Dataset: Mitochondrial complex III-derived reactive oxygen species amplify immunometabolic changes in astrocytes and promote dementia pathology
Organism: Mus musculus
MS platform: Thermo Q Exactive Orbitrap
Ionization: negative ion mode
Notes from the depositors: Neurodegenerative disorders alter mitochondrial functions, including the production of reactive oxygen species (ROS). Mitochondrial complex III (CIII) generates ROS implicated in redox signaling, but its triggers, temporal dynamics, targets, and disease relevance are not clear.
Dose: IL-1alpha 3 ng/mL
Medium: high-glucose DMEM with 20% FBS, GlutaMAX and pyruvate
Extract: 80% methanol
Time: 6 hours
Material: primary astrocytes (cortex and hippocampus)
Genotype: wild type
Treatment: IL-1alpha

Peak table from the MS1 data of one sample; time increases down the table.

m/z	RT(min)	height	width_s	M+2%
433.144	15.83	2.7e4	14	-
308.072	15.83	2.6e4	70	-
248.023	15.85	3.9e5	20	-
132.030	15.85	8.2e4	100	-
313.186	15.85	7.0e4	25	-
135.031	15.85	4.5e4	21	-
429.050	15.85	2.8e4	37	-
294.029	15.85	2.8e4	10	-
145.104	15.87	7.1e4	16	-
170.046	15.87	6.2e4	236	-
320.063	15.87	2.7e4	18	-
407.068	15.89	3.9e4	30	-
168.066	15.89	2.5e4	47	-
149.061	15.95	2.5e4	159	-
430.873	15.98	2.6e4	15	-
171.030	15.98	2.6e4	30	-
233.030	16.00	1.4e5	15	-
432.862	16.00	2.9e4	77	-
106.041	16.04	2.7e4	61	-
191.010	16.06	4.4e4	59	-
234.976	16.08	2.9e4	33	-
173.095	16.10	4.4e4	16	-
135.031	16.10	4.1e4	17	-
309.037	16.19	2.6e4	29	-
353.072	16.21	9.5e4	29	-
369.058	16.21	8.4e4	28	-
413.022	16.21	6.8e4	36	-
173.096	16.21	6.2e4	14	-
467.034	16.21	4.8e4	32	-
256.111	16.21	4.8e4	29	-
489.018	16.21	4.7e4	34	-
510.999	16.21	3.2e4	29	-
258.082	16.21	3.0e4	27	-
619.304	16.23	5.4e4	15	-
313.931	16.23	4.6e4	58	-
239.140	16.23	3.7e4	166	-
489.157	16.23	3.7e4	23	-
191.029	16.23	3.1e4	13	-
347.216	16.25	1.8e5	19	-
543.170	16.25	7.6e4	20	-
467.175	16.25	7.4e4	19	-
391.040	16.27	1.5e5	34	-
156.078	16.27	8.7e4	25	-
135.895	16.27	8.4e4	16	-
521.327	16.27	4.1e4	15	-
169.098	16.27	3.0e4	157	-
485.026	16.27	3.0e4	27	-
293.063	16.29	4.0e5	30	-
369.198	16.29	1.6e5	19	-
445.193	16.29	1.4e5	19	-
174.102	16.29	1.4e5	24	-
565.153	16.29	5.6e4	18	-
429.206	16.29	4.0e4	20	-
451.201	16.29	3.0e4	21	-
487.014	16.29	2.6e4	29	-
136.892	16.31	2.0e5	18	-
315.116	16.31	1.4e5	28	14
209.934	16.31	6.3e4	62	-
288.909	16.31	3.7e4	25	-
451.048	16.31	3.0e4	30	-
236.100	16.31	2.7e4	16	-
210.931	16.33	2.8e5	62	-
209.081	16.33	2.0e5	15	-
231.063	16.33	1.4e5	18	-
145.062	16.33	1.3e5	29	-
124.007	16.33	1.2e5	9	-
286.912	16.33	9.5e4	29	-
383.193	16.33	6.8e4	13	-
211.078	16.33	6.7e4	15	-
489.001	16.33	4.2e4	33	-
233.060	16.33	3.7e4	16	-
175.108	16.33	3.6e4	27	-
132.900	16.33	3.2e4	16	-
170.082	16.33	2.6e4	113	-
294.067	16.36	2.8e4	25	-
375.053	16.36	2.6e4	29	-
375.066	16.38	8.6e4	32	-
337.110	16.38	7.8e4	32	-
173.957	16.38	6.1e4	108	-
397.119	16.38	5.7e4	30	-
435.074	16.38	3.4e4	32	-
235.953	16.40	1.9e5	65	-
473.030	16.42	3.0e4	33	-
156.912	16.44	9.4e4	5	-
158.910	16.44	5.8e4	15	-
191.029	16.44	3.0e4	9	-
194.902	16.55	4.2e4	10	-
254.883	16.55	2.7e4	18	-
286.057	16.61	3.0e4	14	-
130.957	16.61	2.8e4	129	-
187.120	16.65	1.0e5	23	-
176.944	16.65	2.7e4	27	-
304.067	16.68	4.2e4	13	-
135.031	16.68	3.6e4	44	-
412.869	16.70	4.7e4	59	-
156.912	16.72	8.0e4	5	-
121.041	16.72	2.8e4	100	-
410.879	16.74	6.2e4	69	-
117.929	16.78	3.0e5	88	-
270.102	16.81	1.0e5	290	-
122.033	16.81	3.7e4	270	-
434.864	16.81	2.5e4	63	-
342.044	16.85	3.3e5	16	-
418.039	16.85	1.2e5	16	-
424.035	16.85	9.2e4	16	-
118.927	16.85	8.2e4	87	-
299.002	16.85	4.2e4	50	-
80.017	16.85	3.1e4	14	-
216.051	16.85	3.1e4	19	-
440.021	16.87	1.4e5	16	-
462.004	16.87	6.4e4	16	-
440.008	16.87	5.9e4	14	-
461.989	16.87	4.3e4	16	-
364.026	16.87	4.1e4	14	-
196.061	16.87	4.0e4	26	-
419.987	16.89	3.0e5	14	-
240.051	16.89	2.0e5	17	-
320.077	16.89	6.4e4	14	-
203.029	16.89	6.0e4	272	-
402.053	16.89	5.4e4	16	-
240.979	16.89	3.6e4	74	-
356.861	16.89	2.7e4	68	-
216.853	16.91	5.8e4	43	-
200.943	16.91	4.2e4	76	-
229.954	16.91	3.8e4	25	-
316.890	16.93	7.0e4	59	-
435.044	16.93	2.8e4	12	-
204.938	16.93	2.5e4	23	-
178.884	16.96	2.6e4	67	-
274.872	16.98	1.2e5	60	-
256.950	16.98	3.9e4	63	-
200.955	16.98	2.8e4	68	-
196.895	17.00	4.0e5	63	-
273.883	17.00	1.3e5	58	-
214.981	17.00	6.1e4	113	-
274.880	17.00	5.3e4	54	-
128.018	17.00	3.1e4	124	-
143.021	17.00	2.5e4	88	-
192.911	17.02	2.1e5	64	-
196.903	17.02	1.8e5	59	-
114.934	17.02	1.4e5	87	-
202.943	17.02	4.4e4	31	-
143.916	17.02	3.9e4	91	-
163.051	17.02	2.9e4	116	-
262.961	17.02	2.8e4	65	-
280.909	17.02	2.7e4	69	-
178.960	17.04	1.0e5	100	-
430.873	17.06	5.0e4	58	-
197.895	17.06	4.6e4	64	-
135.031	17.06	4.0e4	17	-
180.017	17.06	3.8e4	113	-
414.851	17.06	3.6e4	71	-
432.861	17.06	3.5e4	64	-
270.889	17.06	3.3e4	52	-
194.896	17.06	2.9e4	60	-
132.900	17.06	2.5e4	65	-
196.910	17.09	5.1e4	60	-
298.919	17.11	8.0e4	69	-
380.934	17.11	2.7e4	64	-
402.904	17.13	3.8e4	63	-
198.959	17.13	2.8e4	130	-
456.833	17.15	2.8e4	65	-
350.860	17.17	6.6e4	55	-
232.902	17.17	2.5e4	76	-
184.938	17.20	3.1e4	36	-
250.948	17.22	7.2e4	74	-
238.981	17.24	2.3e5	101	-
222.028	17.24	5.9e4	179	-
434.851	17.24	5.4e4	68	-
402.975	17.24	3.1e4	58	-
320.984	17.26	5.8e4	65	-
312.891	17.26	3.6e4	37	-
278.933	17.26	2.9e4	68	-
112.015	17.29	8.3e4	69	-
258.927	17.29	2.7e4	72	-
256.991	17.31	9.6e4	155	-
135.031	17.31	4.3e4	23	-
418.877	17.31	3.7e4	64	-
261.964	17.31	2.7e4	63	-
156.912	17.33	7.9e4	7	-
158.910	17.33	4.0e4	21	-
238.910	17.33	3.6e4	64	-
283.028	17.35	2.6e5	68	-
223.020	17.37	9.3e4	68	-
312.903	17.37	4.5e4	69	-
343.037	17.37	4.4e4	67	-
320.972	17.37	3.7e4	68	-
447.034	17.37	3.4e4	40	-
330.913	17.37	2.5e4	76	-
181.947	17.40	3.9e4	170	-
285.026	17.40	3.9e4	67	-
336.898	17.40	3.7e4	40	-
172.970	17.40	2.8e4	106	-
99.006	17.42	2.7e5	188	-
328.925	17.42	1.8e5	67	-
358.940	17.42	5.0e4	67	-
298.931	17.44	1.2e5	67	-
408.890	17.44	9.4e4	67	-
143.991	17.44	3.2e4	41	-
246.981	17.44	3.2e4	56	-
239.982	17.44	3.0e4	72	-
394.906	17.46	3.6e4	62	-
112.937	17.48	1.7e5	16	-
396.895	17.48	3.9e4	67	-
388.891	17.48	3.3e4	46	-
220.971	17.48	2.5e4	65	-
137.003	17.51	1.7e5	155	-
263.035	17.51	7.8e4	155	-
174.954	17.51	4.4e4	37	-
254.883	17.51	3.8e4	37	-
137.940	17.51	3.7e4	58	-
320.913	17.51	3.5e4	65	-
305.023	17.51	3.4e4	43	-
358.869	17.51	3.0e4	58	-
260.963	17.53	1.9e5	68	-
232.979	17.53	9.4e4	113	-
121.031	17.53	8.6e4	257	-
181.009	17.53	7.6e4	72	-
194.902	17.53	6.8e4	11	-
269.941	17.53	6.0e4	40	-
284.030	17.53	4.5e4	65	-
196.976	17.53	4.0e4	11	-
330.902	17.53	3.7e4	34	-
286.912	17.53	3.2e4	38	-
260.975	17.55	1.8e5	68	-
95.976	17.55	1.0e5	148	-
127.001	17.55	5.0e4	175	-
424.969	17.55	4.6e4	43	-
407.902	17.55	4.4e4	33	-
